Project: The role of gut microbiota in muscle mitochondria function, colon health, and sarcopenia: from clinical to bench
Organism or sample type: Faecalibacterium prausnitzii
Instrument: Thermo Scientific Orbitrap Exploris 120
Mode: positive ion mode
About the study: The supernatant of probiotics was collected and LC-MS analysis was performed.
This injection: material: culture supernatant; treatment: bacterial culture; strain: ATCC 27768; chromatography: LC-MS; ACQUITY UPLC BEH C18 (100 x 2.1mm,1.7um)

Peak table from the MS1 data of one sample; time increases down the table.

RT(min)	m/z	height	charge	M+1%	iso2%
2.42	195.1	1.0e6	-	-	-
2.42	592.3	9.8e5	1	43	-
2.42	686.4	7.1e5	-	-	-
2.42	303.2	6.7e5	-	-	-
2.42	187.1	6.5e5	-	-	-
2.42	171.1	5.7e5	-	-	-
2.42	544.3	5.3e5	-	-	-
2.42	273.2	5.1e5	-	-	-
2.42	313.2	5.1e5	-	-	-
2.42	495.3	4.3e5	-	-	-
2.42	782.5	3.1e5	-	-	-
2.42	655.1	2.5e5	-	-	-
2.43	484.3	1.6e6	1	27	-
2.43	421.2	1.4e6	-	-	-
2.43	239.1	1.3e6	1	14	-
2.43	403.3	1.1e6	1	17	18
2.43	726.5	8.8e5	1	42	-
2.43	645.4	7.7e5	-	-	-
2.43	701.4	7.3e5	-	-	-
2.43	391.2	5.6e5	-	-	-
2.43	697.4	4.5e5	-	-	-
2.43	774.4	4.5e5	1	41	-
2.43	437.2	3.8e5	-	-	-
2.43	653.4	3.6e5	-	-	-
2.43	301.2	3.4e5	-	-	-
2.43	569.4	3.1e5	-	-	-
2.43	640.7	2.5e5	-	-	-
2.44	624.2	1.0e6	1	52	-
2.44	417.3	7.4e5	-	-	-
2.44	322.2	6.1e5	-	-	-
2.44	506.3	5.3e5	-	-	-
2.44	248.1	4.4e5	-	-	-
2.44	864.4	4.3e5	1	59	-
2.44	640.2	3.6e5	-	-	-
2.44	112.1	3.1e5	-	-	-
2.44	476.2	3.0e5	-	-	-
2.44	839.5	2.6e5	-	-	-
2.44	104.1	2.5e5	-	-	-
2.46	274.2	2.2e6	1	14	-
2.46	701.4	2.1e6	1	34	11
